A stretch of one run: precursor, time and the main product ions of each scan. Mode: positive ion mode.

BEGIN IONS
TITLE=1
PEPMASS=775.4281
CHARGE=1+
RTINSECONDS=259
775.425 100
END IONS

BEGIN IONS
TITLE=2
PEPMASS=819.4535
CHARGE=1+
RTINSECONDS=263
819.451 100
819.581 4
819.643 4
END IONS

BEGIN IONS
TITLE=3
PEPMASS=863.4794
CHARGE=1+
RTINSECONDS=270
863.477 100
863.618 3
863.685 4
END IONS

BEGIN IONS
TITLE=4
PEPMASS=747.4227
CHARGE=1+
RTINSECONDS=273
55.976 1
78.916 1
81.921 1
86.958 1
147.120 1
148.871 1
210.152 1
303.718 1
321.980 1
356.913 1
747.421 100
END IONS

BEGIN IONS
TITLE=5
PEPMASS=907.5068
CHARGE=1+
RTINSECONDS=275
907.503 100
907.657 4
907.725 4
END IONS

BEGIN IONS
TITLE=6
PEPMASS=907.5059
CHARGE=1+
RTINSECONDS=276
907.502 100
END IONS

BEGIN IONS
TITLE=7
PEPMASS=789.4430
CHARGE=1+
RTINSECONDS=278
789.440 100
END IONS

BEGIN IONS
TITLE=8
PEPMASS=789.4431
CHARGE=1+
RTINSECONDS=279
789.440 100
789.563 4
789.620 4
END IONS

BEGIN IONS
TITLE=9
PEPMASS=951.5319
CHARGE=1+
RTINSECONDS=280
951.528 100
951.691 5
951.767 4
END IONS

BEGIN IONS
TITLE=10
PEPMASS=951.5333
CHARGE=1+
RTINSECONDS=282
951.529 100
951.691 4
951.768 4
END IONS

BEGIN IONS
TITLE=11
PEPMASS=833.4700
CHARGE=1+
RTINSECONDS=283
833.467 100
833.664 3
END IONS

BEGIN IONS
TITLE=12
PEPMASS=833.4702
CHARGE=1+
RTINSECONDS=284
833.467 100
END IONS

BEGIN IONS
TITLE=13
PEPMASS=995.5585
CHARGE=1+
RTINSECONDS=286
995.554 100
995.731 3
995.811 4
END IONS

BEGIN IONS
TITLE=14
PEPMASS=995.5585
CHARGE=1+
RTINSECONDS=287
123.112 1
995.553 100
END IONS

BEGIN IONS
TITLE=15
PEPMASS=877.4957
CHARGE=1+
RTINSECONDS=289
877.493 100
877.706 3
END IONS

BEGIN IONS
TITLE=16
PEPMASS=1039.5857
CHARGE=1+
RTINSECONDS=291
1039.580 100
1039.770 4
1039.852 4
END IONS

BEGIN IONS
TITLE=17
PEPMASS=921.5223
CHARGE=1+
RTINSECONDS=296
921.518 100
921.672 5
921.746 4
END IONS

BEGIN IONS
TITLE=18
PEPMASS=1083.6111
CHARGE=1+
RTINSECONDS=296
1083.606 100
1083.809 3
1083.897 4
END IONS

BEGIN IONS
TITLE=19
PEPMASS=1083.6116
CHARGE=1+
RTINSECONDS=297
206.485 3
1083.605 100
END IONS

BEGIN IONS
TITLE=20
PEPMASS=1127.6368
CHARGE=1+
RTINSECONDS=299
192.798 1
454.762 1
1127.630 100
END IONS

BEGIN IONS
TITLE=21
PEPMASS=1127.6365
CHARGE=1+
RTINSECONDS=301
58.982 3
59.982 2
60.923 2
73.091 2
114.071 3
124.005 3
157.839 2
243.115 3
284.332 3
366.339 3
434.836 3
656.271 3
984.169 4
1092.521 3
1127.632 100
END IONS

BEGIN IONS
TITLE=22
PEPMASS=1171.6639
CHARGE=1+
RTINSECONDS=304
65.915 1
73.081 1
160.162 1
207.250 1
288.126 1
341.999 1
352.777 1
360.995 1
478.253 1
769.684 1
899.782 1
931.807 1
1171.658 100
END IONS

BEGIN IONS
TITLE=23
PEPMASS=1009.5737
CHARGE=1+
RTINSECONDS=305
206.477 1
1009.569 100
END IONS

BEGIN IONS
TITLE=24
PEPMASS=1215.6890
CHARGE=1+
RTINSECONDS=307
63.016 1
77.008 1
92.033 1
103.899 1
120.832 1
129.140 1
159.197 1
230.089 1
243.165 1
244.761 1
266.122 1
268.026 1
303.167 1
309.942 1
318.684 1
322.030 1
336.901 1
349.856 1
409.418 1
415.730 1
415.778 1
416.776 1
431.044 2
460.230 2
654.604 1
809.169 1
875.810 1
903.408 1
1084.501 1
1215.684 100
END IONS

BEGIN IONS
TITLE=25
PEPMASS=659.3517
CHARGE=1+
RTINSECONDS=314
89.059 1
176.106 19
177.113 1
206.116 3
234.109 2
585.349 19
659.349 100
END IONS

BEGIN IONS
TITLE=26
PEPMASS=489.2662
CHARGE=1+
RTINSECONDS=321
109.064 3
121.100 2
123.080 2
133.085 3
133.100 2
137.095 2
149.096 2
161.095 3
177.091 3
179.106 2
187.112 2
191.070 2
191.105 2
201.090 2
217.121 2
265.119 2
295.132 2
307.132 2
323.164 2
351.158 3
355.188 2
383.182 2
397.160 2
411.179 2
425.191 3
427.168 2
427.208 3
429.188 2
443.167 3
445.181 3
445.229 2
445.302 4
453.189 4
471.157 4
471.205 7
489.266 100
END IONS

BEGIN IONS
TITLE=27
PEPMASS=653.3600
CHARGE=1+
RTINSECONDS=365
652.355 15
653.358 100
653.494 3
END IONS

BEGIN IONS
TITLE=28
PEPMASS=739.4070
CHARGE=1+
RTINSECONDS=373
739.405 100
739.518 4
739.568 3
END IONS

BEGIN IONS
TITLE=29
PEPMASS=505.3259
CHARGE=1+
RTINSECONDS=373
389.176 4
389.278 7
469.303 9
487.314 100
488.318 16
505.319 60
END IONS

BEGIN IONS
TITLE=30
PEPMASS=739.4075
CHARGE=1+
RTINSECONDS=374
739.405 100
END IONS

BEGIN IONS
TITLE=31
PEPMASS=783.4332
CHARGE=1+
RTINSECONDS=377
783.430 100
783.552 4
783.610 4
END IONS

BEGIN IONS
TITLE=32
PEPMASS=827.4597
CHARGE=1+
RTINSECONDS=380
827.456 100
827.651 3
END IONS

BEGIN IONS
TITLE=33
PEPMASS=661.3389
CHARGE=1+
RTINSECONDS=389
80.080 3
89.059 11
123.079 4
133.086 8
144.817 3
199.054 4
200.819 4
215.107 4
219.137 4
221.131 4
240.851 4
286.258 4
297.307 4
302.044 4
349.184 9
393.208 4
432.141 4
435.216 4
481.257 10
487.691 4
518.169 4
533.290 7
563.488 5
661.338 100
END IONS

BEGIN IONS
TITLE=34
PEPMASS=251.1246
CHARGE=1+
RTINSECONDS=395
177.090 1
191.105 1
191.142 1
205.121 1
213.075 2
219.119 3
223.110 1
223.131 1
233.115 1
233.152 1
251.124 100
END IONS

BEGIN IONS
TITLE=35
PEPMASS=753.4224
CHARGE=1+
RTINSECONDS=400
753.420 100
END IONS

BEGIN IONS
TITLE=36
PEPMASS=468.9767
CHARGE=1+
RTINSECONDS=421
169.012 5
174.067 12
175.074 5
186.015 2
300.970 1
324.061 1
326.950 1
342.071 1
468.975 100
END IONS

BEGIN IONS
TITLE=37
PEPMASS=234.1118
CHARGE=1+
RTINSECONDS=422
56.049 3
74.023 4
100.039 11
133.064 3
135.080 37
142.041 2
145.064 5
145.100 11
147.080 22
155.085 7
156.056 2
161.095 37
166.041 3
173.095 100
190.040 14
194.035 4
198.046 8
204.121 3
214.040 15
216.102 2
218.035 6
219.115 2
222.045 19
228.056 2
234.113 85
END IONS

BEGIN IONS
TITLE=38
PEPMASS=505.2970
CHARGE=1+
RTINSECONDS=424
349.181 100
350.185 14
END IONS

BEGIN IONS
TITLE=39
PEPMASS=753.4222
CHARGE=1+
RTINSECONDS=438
753.420 100
753.589 3
END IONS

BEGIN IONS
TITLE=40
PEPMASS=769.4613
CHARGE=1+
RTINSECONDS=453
105.141 2
116.877 2
137.979 2
216.806 2
265.826 2
280.060 2
304.022 2
329.015 2
423.197 2
604.997 2
674.415 6
691.425 8
692.431 15
693.432 2
709.436 25
710.441 64
711.444 16
728.443 3
751.443 5
752.456 10
753.440 3
769.458 100
END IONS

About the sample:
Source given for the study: environmental samples
Acquired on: LTQ Orbitrap Elite
Material: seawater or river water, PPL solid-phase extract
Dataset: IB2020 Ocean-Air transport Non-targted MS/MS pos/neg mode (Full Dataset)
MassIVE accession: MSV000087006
